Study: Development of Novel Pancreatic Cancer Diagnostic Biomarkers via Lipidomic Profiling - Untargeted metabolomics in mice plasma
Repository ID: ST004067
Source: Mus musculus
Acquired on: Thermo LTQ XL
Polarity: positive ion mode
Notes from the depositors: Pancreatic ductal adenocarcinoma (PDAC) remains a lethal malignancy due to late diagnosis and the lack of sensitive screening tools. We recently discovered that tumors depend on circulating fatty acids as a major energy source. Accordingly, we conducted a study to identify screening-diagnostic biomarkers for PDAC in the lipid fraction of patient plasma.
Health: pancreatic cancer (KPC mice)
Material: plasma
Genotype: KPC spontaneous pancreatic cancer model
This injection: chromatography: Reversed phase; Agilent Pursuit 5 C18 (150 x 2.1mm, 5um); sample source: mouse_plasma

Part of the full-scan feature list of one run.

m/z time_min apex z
239.160 2.24 1.0e6 -
199.168 2.26 5.5e5 -
447.290 2.29 1.8e6 -
135.101 2.29 1.0e6 -
401.249 2.31 9.1e5 -
433.275 2.33 6.0e5 -
325.197 2.45 4.0e5 -
415.264 2.60 5.8e5 -
461.306 2.61 1.3e6 -
274.272 2.63 9.3e5 -
235.168 2.66 5.4e5 -
157.083 2.70 6.4e5 -
280.161 2.74 5.6e5 -
289.292 2.79 1.0e6 -
288.288 2.82 5.5e6 -
281.171 2.87 5.8e6 -
259.189 2.88 8.7e6 1
282.174 2.90 8.2e5 -
185.116 2.91 7.5e5 -
301.140 2.93 7.2e6 1
149.023 2.94 4.2e6 -
205.083 2.95 1.7e6 -
279.158 2.96 6.4e6 1
393.309 3.07 3.8e7 1
415.291 3.07 5.1e6 1
290.283 3.11 6.2e6 1
352.305 3.15 3.9e6 -
349.233 3.16 1.7e6 -
344.278 3.17 1.4e6 -
69.069 3.27 2.5e6 -
199.168 3.27 4.0e7 1
309.202 3.28 5.5e7 1
287.220 3.28 2.5e7 1
304.247 3.28 2.2e7 1
111.116 3.28 1.8e7 1
325.176 3.28 3.5e6 -
329.257 3.38 8.7e5 -
290.282 3.39 6.4e5 -
104.114 3.43 4.7e5 -
590.486 3.51 1.0e6 -
302.143 3.54 7.9e5 -
417.334 3.57 6.9e5 -
157.083 3.57 5.8e5 -
351.321 3.58 9.2e5 -
494.322 3.63 1.9e6 -
566.319 3.63 8.1e5 -
135.101 3.65 8.8e5 -
228.231 3.69 2.3e6 -
316.320 3.71 2.8e6 -
568.337 3.72 2.5e6 1
544.337 3.74 6.9e6 1
566.319 3.74 1.1e6 -
520.337 3.78 1.7e7 1
200.200 3.78 2.4e6 -
542.319 3.80 2.2e6 -
288.267 3.85 8.3e5 -
214.252 3.86 1.9e6 -
255.242 3.90 1.2e7 1
309.250 3.90 2.0e6 -
522.352 3.94 3.9e6 -
546.353 3.94 1.2e6 -
497.340 3.98 1.1e7 -
496.337 4.00 4.2e7 -
498.343 4.00 1.8e6 -
337.272 4.02 6.5e6 -
355.282 4.02 6.5e6 -
518.320 4.02 4.7e6 -
377.265 4.03 4.8e6 -
280.262 4.03 1.5e6 -
242.246 4.06 1.8e6 -
231.250 4.06 1.2e6 -
522.352 4.06 1.5e7 1
544.335 4.06 2.0e6 -
79.075 4.06 1.6e6 -
318.314 4.10 2.7e6 -
372.309 4.11 2.1e6 -
230.247 4.15 1.0e7 -
269.257 4.15 6.8e6 -
316.320 4.15 3.1e6 -
256.262 4.17 1.8e7 1
283.262 4.18 2.4e6 -
325.309 4.19 6.6e6 -
365.301 4.19 4.2e6 -
313.272 4.22 1.5e6 -
510.352 4.24 1.6e6 -
282.278 4.26 2.3e7 1
304.259 4.26 2.7e6 -
301.140 4.26 2.5e6 -
228.231 4.29 3.4e7 1
270.278 4.29 2.3e6 -
379.280 4.30 7.4e6 -
325.270 4.30 1.8e6 -
339.288 4.31 5.4e6 -
303.288 4.31 2.1e6 -
353.265 4.31 2.0e6 -
357.298 4.32 3.1e6 -
524.369 4.33 4.3e6 -
283.273 4.36 6.9e7 1
240.267 4.36 3.9e6 -
337.281 4.38 2.1e7 1
546.350 4.41 4.7e6 -
524.368 4.43 2.1e7 1
298.309 4.49 6.9e6 1
242.247 4.53 7.1e6 -
228.195 4.54 4.2e6 -
270.278 4.56 1.6e7 1
297.289 4.59 7.3e6 -
371.100 4.62 8.2e6 -
546.351 4.62 2.2e6 -
351.297 4.63 2.8e6 -
413.264 4.63 1.8e7 1
284.293 4.64 1.3e7 1
306.275 4.64 4.4e6 -
149.023 4.66 4.2e6 -
391.283 4.67 2.8e7 1
279.158 4.67 3.8e6 -
371.314 4.70 1.1e7 1
473.315 4.70 6.5e6 1
310.309 4.70 3.2e6 -
496.337 4.71 1.6e6 -
393.296 4.72 5.4e6 -
312.325 4.75 4.3e6 -
256.262 4.77 6.6e7 1
298.309 4.77 2.3e6 -
311.304 4.85 7.3e7 1
268.299 4.85 4.1e6 -
621.602 4.85 2.1e6 -
365.312 4.86 1.4e7 1
381.286 4.86 2.5e6 -
281.171 4.90 1.0e6 -
244.262 4.91 8.6e5 -
326.340 4.95 8.8e6 1
179.063 4.98 1.9e6 -
280.262 4.98 1.3e6 -
462.144 4.99 2.3e6 -
445.118 4.99 2.1e6 -
282.278 4.99 1.4e6 -
79.075 4.99 1.1e6 -
271.281 5.01 1.5e6 -
270.278 5.03 8.2e6 -
298.309 5.04 2.2e7 1
320.291 5.04 1.6e6 -
352.356 5.06 1.2e6 -
301.140 5.06 1.8e6 -
312.325 5.06 1.7e6 -
281.171 5.06 8.6e5 -
407.384 5.09 7.4e6 1
505.343 5.09 1.2e6 -
98.984 5.16 3.0e6 -
435.358 5.17 4.2e7 1
338.340 5.17 2.0e7 1
323.233 5.17 4.1e6 -
360.322 5.17 3.2e6 -
211.108 5.17 1.6e6 -
869.708 5.17 1.5e6 -
457.339 5.18 6.3e6 1
366.321 5.25 2.8e6 -
340.356 5.25 7.3e6 1
279.158 5.29 2.2e6 -
391.283 5.29 2.0e6 -
284.294 5.31 1.0e8 1
421.323 5.31 4.3e6 -
259.189 5.31 2.0e6 -
149.023 5.31 2.0e6 -
339.336 5.35 9.4e5 -
281.171 5.36 9.5e5 -
298.309 5.37 2.7e6 -
536.163 5.37 1.2e6 -
242.283 5.49 4.7e6 -
427.367 5.49 2.2e6 -
281.210 5.52 3.8e6 -
308.294 5.55 2.5e6 -
425.360 5.56 5.3e7 1
447.342 5.56 1.9e7 1
463.317 5.56 5.5e6 -
313.236 5.56 1.9e6 -
682.631 5.58 2.7e6 -
155.069 5.64 1.2e6 -
396.417 5.64 8.3e5 -
179.063 5.73 8.6e5 -
281.178 5.79 1.1e6 -
322.309 5.81 8.4e5 -
442.352 5.84 6.9e6 1
259.281 5.85 7.5e6 -
312.325 5.85 1.9e6 -
179.063 5.88 5.9e5 -
258.278 5.89 4.0e7 -
301.140 5.89 2.8e6 -
391.282 5.89 1.1e6 -
157.083 5.89 7.7e5 -
413.264 5.89 7.6e5 -
135.101 5.89 6.5e5 -
281.171 5.90 1.3e6 -
536.428 5.90 6.1e5 -
149.023 5.92 1.4e6 -
284.293 5.92 6.8e5 -
256.262 5.94 5.6e5 -
259.189 6.00 1.5e6 -
104.106 6.07 4.9e5 -
368.350 6.13 8.1e5 -
